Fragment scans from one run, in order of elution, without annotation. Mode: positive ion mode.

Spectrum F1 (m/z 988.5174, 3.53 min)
mass: 988.5174 360.1821 361.1854 189.0684 263.1256 182.0967 944.4888 841.4445 120.0546 960.4537 86.0655 842.4482 171.0547 961.4576 945.4980 226.0982 508.2728 155.0612 229.1388 86.0292 601.3348 607.3481
Int.: 1.00 0.11 0.04 0.03 0.03 0.02 0.02 0.02 0.02 0.02 0.01 0.01 0.01 0.01 0.01 0.01 0.01 0.01 0.01 0.01 0.01 0.01

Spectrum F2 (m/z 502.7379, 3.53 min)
mass: 502.7376 120.0545 429.2022 429.7022 407.1891 167.0597 358.6618 407.6881 420.1980 430.2046 384.1941 396.6930 70.0312 392.2088 129.0775 324.1254 420.6992 380.6700 480.7259 481.2287 169.1122 182.0979
Int.: 1.00 0.99 0.93 0.42 0.41 0.38 0.28 0.23 0.21 0.20 0.18 0.17 0.17 0.16 0.16 0.15 0.15 0.14 0.14 0.14 0.13 0.12

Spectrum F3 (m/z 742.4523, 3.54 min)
mass: 211.1265 183.1293 441.3021 155.0591 324.2179 742.4515 231.1544 625.3703 399.1958 512.2831 284.1272 302.1392 442.3050 484.2886 127.0611 371.2016 597.3753 120.0543 245.1134 217.1167 212.1299 370.2047
Int.: 1.00 0.90 0.76 0.55 0.45 0.33 0.32 0.29 0.29 0.28 0.27 0.25 0.25 0.23 0.22 0.18 0.17 0.15 0.15 0.14 0.13 0.12

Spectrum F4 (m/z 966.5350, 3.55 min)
mass: 360.1833 508.2729 361.1867 409.2014 263.1249 607.3432 509.2769 381.2057 480.2774 169.1116 410.2046 459.2553 608.3461 264.1278 362.1892 310.1266 189.0672
Int.: 1.00 0.22 0.22 0.16 0.15 0.06 0.06 0.05 0.04 0.03 0.03 0.03 0.03 0.03 0.03 0.02 0.02

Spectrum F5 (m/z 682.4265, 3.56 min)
mass: 229.1394 231.1539 185.1446 211.1266 86.0657 183.1290 510.7994 441.3008 70.0315 567.3459 213.1426 511.3023 120.0545 189.0674 263.1243 155.0590 461.2643 404.7210 171.0555 324.2182 511.8037 217.0646
Int.: 1.00 0.63 0.50 0.49 0.48 0.46 0.45 0.35 0.30 0.29 0.28 0.28 0.25 0.22 0.22 0.21 0.21 0.17 0.17 0.16 0.16 0.16

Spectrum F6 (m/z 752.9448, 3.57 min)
mass: 360.1831 263.1253 361.1859 453.1537 264.1286 751.4349 638.3508 211.1258 70.0319 183.1288 362.1876 459.2563 197.1099 195.0950 169.1115 189.0680 120.0545 650.3821 537.2999 409.2372 308.1871 566.2411
Int.: 1.00 0.35 0.25 0.06 0.05 0.05 0.05 0.05 0.04 0.03 0.03 0.03 0.03 0.02 0.02 0.02 0.02 0.02 0.02 0.02 0.02 0.02

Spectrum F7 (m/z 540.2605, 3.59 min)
mass: 189.0675 439.2019 120.0546 70.0319 171.0564 143.0588 86.0292 129.0779 133.0757 131.0592 190.0731 86.0655 263.1234 117.0436 171.0947 110.0431 169.0789 486.2315 136.0516 181.0773 155.0598 93.0403
Int.: 1.00 0.70 0.56 0.50 0.46 0.34 0.31 0.23 0.21 0.20 0.18 0.17 0.17 0.17 0.17 0.17 0.17 0.16 0.16 0.15 0.15 0.14

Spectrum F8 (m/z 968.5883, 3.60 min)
mass: 473.2715 474.2749 496.3095 397.2376 968.5870 298.1648 497.3130 572.3429 398.2410 376.2161 468.3125 296.1844 475.2778 478.2991 369.2420 197.1093 395.2588 593.3644 360.1829 573.3442 199.0893
Int.: 1.00 0.29 0.27 0.23 0.21 0.10 0.07 0.06 0.05 0.05 0.05 0.05 0.05 0.04 0.03 0.03 0.03 0.03 0.02 0.02 0.02

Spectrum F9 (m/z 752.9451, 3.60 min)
mass: 360.1832 263.1254 361.1858 264.1285 751.4376 638.3486 459.2567 362.1917 195.0937 70.0318 211.1264 308.1852 537.3019 197.1100
Int.: 1.00 0.33 0.25 0.06 0.05 0.04 0.03 0.03 0.03 0.03 0.03 0.02 0.02 0.02

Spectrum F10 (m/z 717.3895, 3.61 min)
mass: 245.0985 409.2022 583.3232 508.2735 381.2058 169.1125 246.1013 455.2608 584.3241 607.3451 342.1711 509.2787 189.0667 310.1292 120.0545 480.2757 410.2036 70.0318 86.0652 215.1248 555.3261 296.1855
Int.: 1.00 0.62 0.54 0.51 0.33 0.26 0.19 0.19 0.18 0.16 0.16 0.16 0.16 0.15 0.14 0.13 0.12 0.09 0.08 0.08 0.08 0.07

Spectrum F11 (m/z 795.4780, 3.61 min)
mass: 795.4783 189.0677 231.1545 86.0655 441.3033 211.1273 199.0907 70.0322 183.1288 280.1536 393.2454 227.0877 326.1622 169.1118 360.1855 209.0731 680.3948 120.0549 566.3130 263.1257 308.1494 478.2617
Int.: 1.00 0.99 0.87 0.76 0.71 0.64 0.62 0.62 0.61 0.58 0.58 0.58 0.56 0.54 0.53 0.52 0.51 0.44 0.43 0.42 0.41 0.38

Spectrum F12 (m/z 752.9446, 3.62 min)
mass: 360.1833 263.1254 361.1867 264.1290 751.4382 638.3520 362.1882 70.0319 211.1274 197.1110 195.0944 459.2560 183.1298 308.1864
Int.: 1.00 0.35 0.25 0.06 0.05 0.04 0.03 0.03 0.03 0.03 0.03 0.03 0.02 0.02

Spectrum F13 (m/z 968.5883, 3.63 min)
mass: 473.2727 474.2742 397.2379 496.3101 968.5879 298.1642 497.3113 398.2429 376.2148 360.1839 468.3135 296.1843 475.2782 572.3424 478.3012 197.1098 369.2408 395.2575 593.3649 169.1132 551.2432 120.0532
Int.: 1.00 0.28 0.26 0.24 0.15 0.10 0.07 0.06 0.06 0.06 0.05 0.05 0.05 0.05 0.05 0.05 0.04 0.03 0.03 0.03 0.02 0.02

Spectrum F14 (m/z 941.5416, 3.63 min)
mass: 941.5416 292.1169 421.1669 136.0512 441.2997 360.1847 231.1537 730.9536 189.0673 181.0766 211.1271 183.1285 197.1109 169.1132 730.3775 731.4512 324.2189 826.4604 120.0539 504.2381 731.3846 442.3068
Int.: 1.00 0.85 0.82 0.56 0.52 0.39 0.38 0.37 0.36 0.35 0.32 0.32 0.30 0.30 0.26 0.26 0.26 0.25 0.25 0.25 0.23 0.23

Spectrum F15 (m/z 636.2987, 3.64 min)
mass: 169.1124 215.1220 397.2133 425.2095 326.1351 132.0770 86.0658 577.2747 120.0536 269.1126 261.0920 417.1535 129.0773 564.2310 72.0479 530.2401 372.1310 182.0994 153.0438 170.0377 289.0898 426.2095
Int.: 1.00 0.95 0.76 0.64 0.59 0.55 0.47 0.46 0.40 0.37 0.36 0.35 0.33 0.33 0.26 0.26 0.26 0.25 0.25 0.24 0.23 0.22

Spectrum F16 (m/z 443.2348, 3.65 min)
mass: 443.2348 259.0801 425.2260 441.2171 235.1145 245.0995 225.0647 260.0847 440.2580 426.2263 129.0752 332.1853 120.0549 243.0768 105.0427 213.0699 70.0315 407.2109 91.0245 155.0602 149.0339 251.0850
Int.: 1.00 0.65 0.34 0.21 0.17 0.16 0.10 0.10 0.09 0.08 0.08 0.08 0.07 0.07 0.07 0.07 0.07 0.06 0.06 0.06 0.06 0.05

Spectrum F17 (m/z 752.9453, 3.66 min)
mass: 360.1830 263.1248 361.1866 264.1293 189.0679 362.1878 120.0539 459.2569 197.1084 211.1253 751.4271 638.3521 70.0318 86.0660 126.0287 195.0935 443.2339 308.1859 733.4221 296.1833
Int.: 1.00 0.33 0.21 0.05 0.05 0.04 0.04 0.03 0.03 0.03 0.03 0.03 0.03 0.03 0.03 0.03 0.02 0.02 0.02 0.02

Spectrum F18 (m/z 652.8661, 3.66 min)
mass: 409.2010 583.3214 508.2736 169.1131 381.2060 455.2596 116.0433 342.1708 310.1285 509.2773 607.3398 584.3254 197.1102 410.2062 120.0548 227.0869 245.1072 226.1037 480.2751 70.0317 427.2637 292.1168
Int.: 1.00 0.74 0.71 0.58 0.50 0.48 0.47 0.44 0.38 0.25 0.25 0.25 0.24 0.24 0.23 0.23 0.21 0.19 0.19 0.18 0.17 0.17

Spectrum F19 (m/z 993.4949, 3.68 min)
mass: 993.4946 976.4732 975.4830 958.4624 977.4735 959.4510 957.4747 941.4346 940.4521 413.2700 156.1524 960.4537 978.4729 500.3047 312.2179 278.1013 299.2212 942.4380 136.0507 948.4757 368.2472 716.3856
Int.: 1.00 0.66 0.38 0.33 0.30 0.26 0.21 0.15 0.11 0.11 0.11 0.10 0.10 0.08 0.08 0.08 0.07 0.07 0.07 0.06 0.06 0.06

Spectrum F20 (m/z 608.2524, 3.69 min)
mass: 228.0892 486.2275 183.0602 186.0393 131.9868 487.2276 504.2366 229.0921 115.0307 241.1068 155.0618 199.0920 173.0755 505.2408 70.0315 120.0553 131.0245 139.0331 184.0651 171.0590 189.0678 488.2289
Int.: 1.00 0.31 0.28 0.26 0.24 0.18 0.18 0.15 0.14 0.13 0.11 0.09 0.08 0.08 0.07 0.07 0.07 0.06 0.06 0.06 0.06 0.06

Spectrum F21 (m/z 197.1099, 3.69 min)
mass: 154.0509 124.0860 98.0303 197.1081 169.1132 70.0322 153.0429 141.1145 100.0471 72.0489 137.0436 152.0834 155.0527 180.0834 124.9932 98.9454 126.0514 132.9338
Int.: 1.00 0.63 0.53 0.46 0.40 0.34 0.24 0.15 0.12 0.11 0.10 0.10 0.10 0.07 0.06 0.06 0.05 0.05

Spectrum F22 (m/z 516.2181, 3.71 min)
mass: 516.2188 507.2126 507.7133 494.2056 501.2142 498.2060 498.7041 508.2127 494.7098 485.1997 502.2210 136.0509 476.6898 485.6995 263.1235 514.2750 492.7025 499.2021 492.2056 489.7027 184.1877 476.1938
Int.: 1.00 0.27 0.22 0.14 0.10 0.09 0.09 0.09 0.09 0.08 0.07 0.07 0.06 0.06 0.06 0.05 0.05 0.05 0.04 0.04 0.04 0.04

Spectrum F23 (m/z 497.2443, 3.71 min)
mass: 136.0511 156.1523 171.0557 181.1391 87.0245 182.0992 157.1553 189.0672 286.0931 278.1031 312.2148 233.0764 261.0723 102.0264 161.0724 129.0766 368.2477 107.0213 119.0216 299.2221 250.1043 120.0546
Int.: 1.00 0.89 0.19 0.19 0.17 0.16 0.14 0.14 0.13 0.13 0.13 0.11 0.10 0.10 0.09 0.09 0.09 0.09 0.09 0.09 0.09 0.08

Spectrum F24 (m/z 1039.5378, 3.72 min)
mass: 1039.5365 184.1865 278.1012 473.2702 1020.5109 136.0512 1037.5211 189.0686 129.0762 1019.5118 503.3172 120.0546 516.7203 516.2136 434.1651 1021.5201 700.2777 617.3594 320.1141 521.1968 227.0869 537.2179
Int.: 1.00 0.10 0.07 0.06 0.06 0.06 0.06 0.05 0.05 0.05 0.05 0.05 0.05 0.04 0.04 0.04 0.04 0.04 0.03 0.03 0.03 0.03

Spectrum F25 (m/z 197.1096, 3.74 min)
mass: 154.0511 70.0317 124.0863 197.1092 98.0309 169.1124 153.0433 141.1156 72.0470 155.0582 137.0474 100.0465 150.9458 112.0012 180.0796 125.0917 134.9694
Int.: 1.00 0.51 0.41 0.41 0.39 0.30 0.26 0.19 0.15 0.13 0.12 0.11 0.09 0.09 0.07 0.05 0.04

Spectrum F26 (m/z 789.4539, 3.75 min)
mass: 336.1453 341.2110 740.8879 171.0542 86.0656 754.8863 741.3852 426.3013 454.2955 649.8130 239.1622 169.1119 755.3791 143.0575 182.0966 120.0549 183.1286 337.1495 650.3215 651.8634 70.0315 313.2107
Int.: 1.00 0.34 0.33 0.27 0.26 0.25 0.25 0.24 0.22 0.21 0.20 0.17 0.17 0.15 0.15 0.15 0.15 0.14 0.13 0.13 0.13 0.13

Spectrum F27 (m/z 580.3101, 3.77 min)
mass: 169.1122 86.0656 231.1540 70.0318 182.0978 118.0595 424.2090 197.1109 500.2835 213.0700 167.0607 241.0670 195.0582 338.1253 72.0472 576.2841 84.0134 155.0592 135.0202 183.1290
Int.: 1.00 0.72 0.54 0.52 0.52 0.47 0.37 0.36 0.33 0.24 0.22 0.20 0.20 0.19 0.19 0.18 0.17 0.17 0.16 0.16

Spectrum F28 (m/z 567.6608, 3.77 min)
mass: 169.1131 197.1088 338.1258 437.1958 409.2014 86.0657 70.0319 231.1543 183.1300 510.7992 118.0601 170.1157 559.3293 189.0670 129.0770 404.7176 213.0744 550.2808 565.3699 211.1280 511.3037 339.1277
Int.: 1.00 0.46 0.45 0.40 0.38 0.38 0.32 0.26 0.24 0.22 0.21 0.16 0.14 0.14 0.12 0.12 0.11 0.11 0.10 0.10 0.10 0.09

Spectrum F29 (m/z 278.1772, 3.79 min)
mass: 191.0663 233.1166 218.0921 117.0431 205.0828 105.0417 155.0630 91.0242 278.1775 179.0650 204.0743 203.0676 178.0577 192.0719 129.0446 193.0811 217.0841 115.0274 234.1200 219.0953 141.0458 206.0860
Int.: 1.00 0.86 0.72 0.62 0.56 0.55 0.42 0.41 0.40 0.37 0.31 0.30 0.29 0.24 0.21 0.15 0.14 0.11 0.10 0.10 0.09 0.08

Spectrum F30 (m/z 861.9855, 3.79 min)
mass: 861.9844 443.2361 182.0976 449.2357 215.1258 563.3459 444.2380 579.3459 184.1141 400.2391 812.9467 346.2273 189.0677 267.1226 398.2279 231.1544 86.0656 581.3585 437.1969 382.2305 448.2436 741.9495
Int.: 1.00 0.35 0.23 0.19 0.14 0.10 0.09 0.09 0.08 0.07 0.07 0.07 0.07 0.07 0.06 0.06 0.06 0.05 0.05 0.05 0.05 0.05

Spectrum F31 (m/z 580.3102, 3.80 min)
mass: 182.0975 239.1248 197.1127 229.1377 145.0768 135.0193 183.0990 169.1127 70.0308 251.1259 147.0933 278.1736 223.1306 86.0657 155.0608 263.1243 286.1678 143.0616 167.0616 189.0683 184.1148 120.0546
Int.: 1.00 0.29 0.28 0.28 0.27 0.27 0.26 0.24 0.24 0.24 0.20 0.18 0.18 0.17 0.17 0.17 0.16 0.16 0.16 0.15 0.15 0.13

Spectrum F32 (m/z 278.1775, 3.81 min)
mass: 191.0664 218.0919 117.0433 233.1165 205.0827 105.0417 91.0242 155.0631 179.0647 204.0746 203.0672 178.0574 278.1767 192.0718 129.0444 193.0812 115.0269 217.0843 219.0953 234.1201 141.0461 206.0864
Int.: 1.00 0.67 0.64 0.64 0.55 0.55 0.52 0.39 0.34 0.34 0.33 0.29 0.27 0.26 0.22 0.14 0.14 0.13 0.11 0.11 0.09 0.08

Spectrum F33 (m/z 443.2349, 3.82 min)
mass: 443.2351 259.0804 235.1146 249.1305 441.2194 332.1852 205.0657 260.0829 331.1766 163.0505 182.0969 236.1208 119.0590 425.2239 261.0927 164.0908 207.1184 259.1163 163.0877 250.1358 120.0550 70.0328
Int.: 1.00 0.49 0.19 0.16 0.14 0.13 0.09 0.08 0.07 0.06 0.06 0.06 0.05 0.05 0.05 0.04 0.04 0.04 0.04 0.03 0.03 0.03

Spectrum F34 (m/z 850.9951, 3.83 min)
mass: 437.1976 231.1540 409.2018 169.1124 441.3034 523.2248 338.1255 211.1285 550.2833 189.0685 523.7285 508.2731 86.0658 183.1298 438.1995 324.2172 607.3079 232.1549 360.1833 197.1107 410.2066 339.1270
Int.: 1.00 0.81 0.65 0.58 0.50 0.48 0.42 0.36 0.34 0.33 0.33 0.32 0.26 0.26 0.24 0.22 0.21 0.20 0.16 0.16 0.14 0.12

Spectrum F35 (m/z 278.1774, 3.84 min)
mass: 191.0663 218.0920 233.1164 117.0433 105.0418 205.0829 91.0242 155.0632 179.0649 204.0748 203.0674 278.1771 178.0571 192.0722 129.0447 193.0814 115.0271 217.0848 219.0954 141.0459 234.1196 206.0869
Int.: 1.00 0.71 0.66 0.61 0.58 0.55 0.48 0.37 0.36 0.34 0.34 0.29 0.29 0.23 0.22 0.15 0.14 0.11 0.11 0.10 0.08 0.08

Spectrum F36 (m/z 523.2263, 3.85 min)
mass: 523.2261 514.2198 514.7206 423.2079 501.2110 492.2071 505.2152 515.2209 509.2275 508.2203 505.7127 492.7077 501.7139 483.2006 509.7299 136.0515 506.2121 499.7151 508.7249 483.6956 486.2072 499.2148
Int.: 1.00 0.27 0.21 0.17 0.11 0.11 0.10 0.09 0.08 0.07 0.07 0.07 0.06 0.06 0.05 0.05 0.04 0.04 0.04 0.03 0.03 0.03

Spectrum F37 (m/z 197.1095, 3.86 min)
mass: 154.0511 98.0307 197.1100 70.0323 124.0862 169.1128 72.0477 153.0432 141.1138 100.0466 155.0592 137.0471 180.0804 116.9589 132.9350 124.9949 152.0863 126.0538 125.0441 121.0492 126.0144 195.0907
Int.: 1.00 0.42 0.38 0.24 0.22 0.22 0.19 0.13 0.11 0.11 0.06 0.06 0.06 0.06 0.05 0.05 0.04 0.04 0.04 0.04 0.04 0.03

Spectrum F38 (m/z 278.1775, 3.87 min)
mass: 191.0659 233.1167 218.0924 117.0431 105.0414 205.0831 91.0241 155.0636 179.0650 178.0572 203.0676 204.0749 278.1779 192.0713 129.0451 251.0657 193.0813 115.0273 217.0835 234.1188 206.0865 219.0958
Int.: 1.00 0.78 0.73 0.68 0.55 0.47 0.46 0.46 0.37 0.34 0.33 0.33 0.32 0.25 0.19 0.15 0.15 0.15 0.14 0.12 0.11 0.08

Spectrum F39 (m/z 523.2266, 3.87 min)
mass: 523.2255 423.2078 514.2203 514.7189 515.2231 501.2134 505.2135 505.7126 508.2205 509.2280 136.0506 492.2092 483.6990 501.7148 424.2118 506.2120 492.7060 499.2162 484.2061 444.7031 182.0955 493.2070
Int.: 1.00 0.62 0.28 0.20 0.16 0.14 0.12 0.10 0.08 0.08 0.07 0.07 0.07 0.06 0.06 0.06 0.05 0.05 0.05 0.05 0.04 0.04

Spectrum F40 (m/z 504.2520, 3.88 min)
mass: 170.1691 136.0509 195.1564 171.0547 278.0995 86.0653 182.0977 171.1720 250.1037 143.0594 157.0384 233.0736 189.0701 102.0262 326.2348 286.0942 84.0131 107.0218 217.0656 161.0691 313.2377 129.0773
Int.: 1.00 0.71 0.20 0.18 0.15 0.13 0.13 0.13 0.13 0.12 0.11 0.10 0.10 0.09 0.09 0.09 0.09 0.08 0.08 0.08 0.08 0.08

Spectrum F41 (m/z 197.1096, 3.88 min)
mass: 154.0513 98.0308 124.0863 197.1093 70.0319 169.1116 153.0432 141.1146 72.0474 111.9986 98.9480 100.0470 137.0467 150.9465 155.0565 127.0608 195.0956 116.9591 80.0185 142.1215 136.9945 132.9358
Int.: 1.00 0.59 0.51 0.46 0.43 0.24 0.21 0.18 0.11 0.08 0.07 0.07 0.06 0.06 0.06 0.06 0.06 0.05 0.05 0.04 0.04 0.04

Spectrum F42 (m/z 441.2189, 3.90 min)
mass: 441.2184 182.0981 259.0805 423.2092 275.0768 70.0312 258.9988 275.1094 158.9751 424.2171 98.9484 234.9951 120.0564 210.0950 277.0109 216.9879 399.2435 155.0613 136.0879 143.0625 84.0502 129.0776
Int.: 1.00 0.17 0.12 0.10 0.10 0.06 0.05 0.05 0.04 0.04 0.04 0.04 0.04 0.04 0.04 0.04 0.04 0.03 0.03 0.03 0.03 0.03

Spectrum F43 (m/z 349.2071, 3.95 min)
mass: 98.9462 155.0624 129.0438 158.9738 216.9856 169.0798 116.9593 181.0817 167.0641 143.0621 193.0831 234.9985 141.0458 91.0235 157.0782 105.0419 128.0366 117.0433 195.0979 131.0608 176.9880 165.0464
Int.: 1.00 0.83 0.70 0.61 0.49 0.46 0.45 0.44 0.44 0.43 0.41 0.39 0.38 0.33 0.31 0.30 0.29 0.28 0.27 0.26 0.24 0.24

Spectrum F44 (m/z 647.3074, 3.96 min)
mass: 213.1462 367.2189 349.2075 131.0607 368.2221 171.0959 157.0787 129.0441 198.2042 117.0434 255.1599 238.1556 145.0772 169.0801 350.2110 181.0810 237.1486 256.1638 133.0394 105.0418 182.0968 214.1505
Int.: 1.00 0.97 0.54 0.40 0.38 0.30 0.29 0.28 0.28 0.26 0.23 0.22 0.22 0.21 0.21 0.20 0.20 0.20 0.20 0.19 0.19 0.18

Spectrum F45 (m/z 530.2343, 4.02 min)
mass: 530.2345 521.2292 521.7286 423.2076 508.2213 522.2285 512.7212 499.2160 512.2230 508.7230 516.2361 515.2304 424.2115 499.7148 515.7300 506.2223 513.2210 490.7107 506.7232 516.7374 507.2281 500.2180
Int.: 1.00 0.27 0.22 0.16 0.11 0.10 0.10 0.09 0.09 0.08 0.07 0.06 0.05 0.05 0.05 0.04 0.04 0.04 0.04 0.04 0.03 0.03

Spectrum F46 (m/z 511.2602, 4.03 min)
mass: 184.1865 136.0512 209.1725 185.1900 250.1043 278.1006 233.0763 217.0646 189.0670 102.0260 171.0558 327.2538 340.2496 285.2417 137.0546 157.0385 396.2792 87.0248 261.0739 161.0705 286.0906 199.0527
Int.: 1.00 0.99 0.20 0.16 0.16 0.16 0.15 0.13 0.13 0.13 0.11 0.11 0.11 0.11 0.10 0.10 0.10 0.10 0.10 0.10 0.09 0.09

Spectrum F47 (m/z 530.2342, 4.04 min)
mass: 530.2341 521.2289 521.7292 423.2084 508.2211 522.2281 512.2233 512.7220 499.2151 515.2277 508.7216 516.2364 499.7130 506.2242 515.7308 424.2100 513.2224 506.7235 451.7131 490.7069 516.7369 507.7271
Int.: 1.00 0.27 0.23 0.13 0.11 0.10 0.09 0.08 0.08 0.07 0.07 0.06 0.06 0.05 0.05 0.04 0.04 0.04 0.03 0.03 0.03 0.03

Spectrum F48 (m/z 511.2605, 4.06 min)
mass: 184.1863 136.0513 209.1725 250.1037 185.1901 278.1008 102.0266 233.0766 189.0677 217.0644 137.0545 171.0558 285.2417 261.0729 87.0247 286.0922 157.0382 340.2509 327.2546 143.0575 199.0534 396.2784
Int.: 1.00 0.99 0.16 0.15 0.15 0.14 0.14 0.14 0.12 0.12 0.12 0.11 0.09 0.09 0.09 0.09 0.08 0.08 0.08 0.08 0.08 0.08

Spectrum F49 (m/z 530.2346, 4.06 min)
mass: 530.2345 521.2293 521.7289 508.2225 423.2082 522.2269 512.2239 512.7222 515.2280 499.2177 508.7232 499.7141 516.2356 424.2099 515.7297 513.2202 507.2294 506.2225 516.7375 451.7119 506.7219 136.0513
Int.: 1.00 0.27 0.24 0.14 0.14 0.11 0.10 0.09 0.07 0.07 0.07 0.07 0.06 0.06 0.05 0.05 0.04 0.04 0.04 0.04 0.04 0.04

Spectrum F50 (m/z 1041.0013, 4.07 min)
mass: 530.2352 530.7356 1021.5278 1004.5034 1022.5314 531.2365 1003.5147 1005.5063 1041.0005 1015.4478 987.4777 986.4836 1023.5309 985.4341 985.4991 1016.4502 1006.5191 1029.4585 531.7370 969.4757 441.3077 1024.5343
Int.: 1.00 0.54 0.43 0.24 0.21 0.21 0.12 0.10 0.10 0.09 0.09 0.08 0.07 0.05 0.05 0.05 0.04 0.04 0.04 0.03 0.03 0.03

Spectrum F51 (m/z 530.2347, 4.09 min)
mass: 530.2347 423.2067 521.2269 521.7274 508.2263 522.2286 424.2107 425.2215 508.7204 516.2366 512.2204 499.2110 515.7275 515.2303 198.2030 136.0523 522.7227 506.2251 512.7236 506.7248 499.7110 490.2109
Int.: 1.00 0.33 0.29 0.25 0.13 0.13 0.12 0.10 0.10 0.10 0.10 0.09 0.09 0.09 0.08 0.08 0.07 0.07 0.07 0.06 0.06 0.05

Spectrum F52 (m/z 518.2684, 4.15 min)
mass: 198.2035 136.0513 199.2066 250.1034 189.0680 233.0766 102.0265 278.1010 217.0644 171.0556 341.2709 161.0705 354.2670 137.0548 199.0527 87.0245 157.0383 299.2579 261.0736 410.2956 202.0639 286.0915
Int.: 1.00 0.99 0.17 0.15 0.14 0.12 0.12 0.11 0.11 0.11 0.10 0.10 0.10 0.10 0.10 0.09 0.09 0.09 0.09 0.08 0.08 0.08

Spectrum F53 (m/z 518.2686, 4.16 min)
mass: 198.2035 136.0514 199.2070 233.0758 278.1009 250.1038 102.0266 189.0678 217.0644 354.2662 171.0562 137.0547 410.2963 199.0527 299.2580 261.0727 223.1888 286.0916 157.0389 341.2711 161.0710 87.0248
Int.: 1.00 0.88 0.18 0.15 0.15 0.14 0.12 0.12 0.11 0.11 0.11 0.09 0.09 0.09 0.08 0.08 0.08 0.08 0.08 0.07 0.07 0.07

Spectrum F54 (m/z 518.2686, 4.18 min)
mass: 198.2032 136.0513 199.2061 250.1036 189.0676 102.0262 278.1004 233.0763 171.0547 354.2674 217.0648 137.0546 87.0246 223.1882 299.2574 410.2946 199.0525 161.0694 157.0387 261.0732 341.2711 84.0131
Int.: 1.00 0.88 0.16 0.15 0.13 0.13 0.13 0.13 0.12 0.11 0.11 0.11 0.10 0.10 0.08 0.08 0.08 0.08 0.08 0.08 0.07 0.07

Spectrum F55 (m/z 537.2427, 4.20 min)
mass: 537.2426 528.7354 528.2374 515.2298 529.2357 519.7299 519.2324 515.7306 506.2221 523.2422 522.2357 506.7227 520.2273 522.7372 513.2318 513.7297 458.7220 516.2313 523.7457 497.7164 514.2368 529.7372
Int.: 1.00 0.25 0.24 0.12 0.09 0.09 0.09 0.08 0.07 0.07 0.07 0.05 0.05 0.04 0.04 0.04 0.04 0.04 0.03 0.03 0.03 0.03

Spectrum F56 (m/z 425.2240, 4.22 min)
mass: 425.2237 259.0805 407.2124 260.0832 408.2155 246.1073 313.1677 245.0991 217.1034 149.0340 259.1153 389.2023 205.0214 225.0639 363.2217 117.0433 319.1111 163.0148 187.0096 182.0971 314.1730 168.9953
Int.: 1.00 0.11 0.05 0.02 0.02 0.02 0.01 0.01 0.01 0.01 0.01 0.01 0.01 0.01 0.01 0.01 0.01 0.01 0.01 0.01 0.01 0.01

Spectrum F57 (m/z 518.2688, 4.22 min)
mass: 198.2034 136.0508 223.1884 341.2688 102.0259 199.0528 233.0751 250.1041 199.2077 278.0996 171.0559 217.0648 410.2983 137.0540 354.2659 320.1128 87.0243 261.0735 143.0583 161.0692 275.0894 116.0427
Int.: 1.00 0.87 0.16 0.15 0.15 0.15 0.15 0.15 0.14 0.14 0.11 0.11 0.10 0.09 0.09 0.09 0.09 0.08 0.08 0.08 0.07 0.07

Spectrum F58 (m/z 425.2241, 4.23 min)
mass: 425.2239 259.0797 407.2132 260.0834 246.1069 408.2165 130.9776 313.1673 389.2014 259.1162 149.0352 182.0971 245.1003 213.0710 205.0208 280.1316 363.2199 157.0791 314.1718 217.1025 143.0622 148.9891
Int.: 1.00 0.13 0.06 0.02 0.02 0.02 0.01 0.01 0.01 0.01 0.01 0.01 0.01 0.01 0.01 0.01 0.01 0.01 0.01 0.01 0.01 0.01

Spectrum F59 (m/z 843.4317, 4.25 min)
mass: 182.0977 565.3619 432.2483 253.1442 563.3464 251.1280 384.2456 434.2635 234.0966 566.3647 183.0999 223.1315 382.2301 184.1133 260.1139 433.2516 225.1468 564.3498 441.2143 145.0776 209.1154 449.2758
Int.: 1.00 0.53 0.36 0.34 0.30 0.30 0.24 0.20 0.20 0.19 0.15 0.14 0.14 0.14 0.12 0.12 0.11 0.10 0.10 0.09 0.09 0.09

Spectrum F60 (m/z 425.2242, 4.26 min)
mass: 425.2238 259.0800 407.2140 130.9762 246.1074 260.0847 149.0353 313.1652 408.2151 389.2007 245.1008 167.0014 213.0706 182.0952 145.0787 148.9884 215.0053 169.0798 163.0491 259.1143 187.0078 217.1043
Int.: 1.00 0.12 0.05 0.02 0.02 0.02 0.02 0.02 0.01 0.01 0.01 0.01 0.01 0.01 0.01 0.01 0.01 0.01 0.01 0.01 0.01 0.01

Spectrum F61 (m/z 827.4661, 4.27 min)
mass: 425.2244 251.1288 182.0977 432.2479 563.3469 426.2290 253.1445 565.3607 184.1125 234.0967 223.1313 382.2298 564.3491 433.2503 145.0772 384.2467 449.2735 252.1311 260.1126 209.1158 183.1002 157.0778
Int.: 1.00 0.49 0.47 0.40 0.34 0.22 0.21 0.16 0.15 0.14 0.14 0.14 0.14 0.12 0.12 0.10 0.10 0.10 0.09 0.09 0.09 0.08

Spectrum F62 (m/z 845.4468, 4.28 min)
mass: 182.0975 432.2479 565.3608 251.1286 563.3459 253.1447 384.2446 234.0966 566.3651 382.2303 184.1132 433.2505 183.1000 223.1316 434.2614 260.1131 564.3489 145.0775 225.1468 209.1143 449.2748 252.1311
Int.: 1.00 0.45 0.40 0.39 0.36 0.34 0.21 0.19 0.17 0.16 0.16 0.16 0.16 0.15 0.14 0.14 0.14 0.12 0.11 0.10 0.10 0.09

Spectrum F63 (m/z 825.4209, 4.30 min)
mass: 251.1284 432.2471 182.0973 563.3456 382.2296 223.1316 234.0966 564.3489 253.1436 433.2506 252.1308 565.3593 145.0772 449.2752 184.1129 260.1141 209.1143 183.0989 288.1467 157.0795 384.2454 143.0618
Int.: 1.00 0.91 0.88 0.62 0.32 0.31 0.30 0.28 0.27 0.26 0.25 0.24 0.23 0.23 0.21 0.20 0.17 0.15 0.14 0.13 0.13 0.13

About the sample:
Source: Bacillus sp.
Mass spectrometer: impact HD
Medium: TSB
Extract: SPE HLB, 100% MeOH elution
Setting: human skin isolate
Material: culture extract of skin isolate
Data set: Human Skin Microbiome Isolates
Keywords: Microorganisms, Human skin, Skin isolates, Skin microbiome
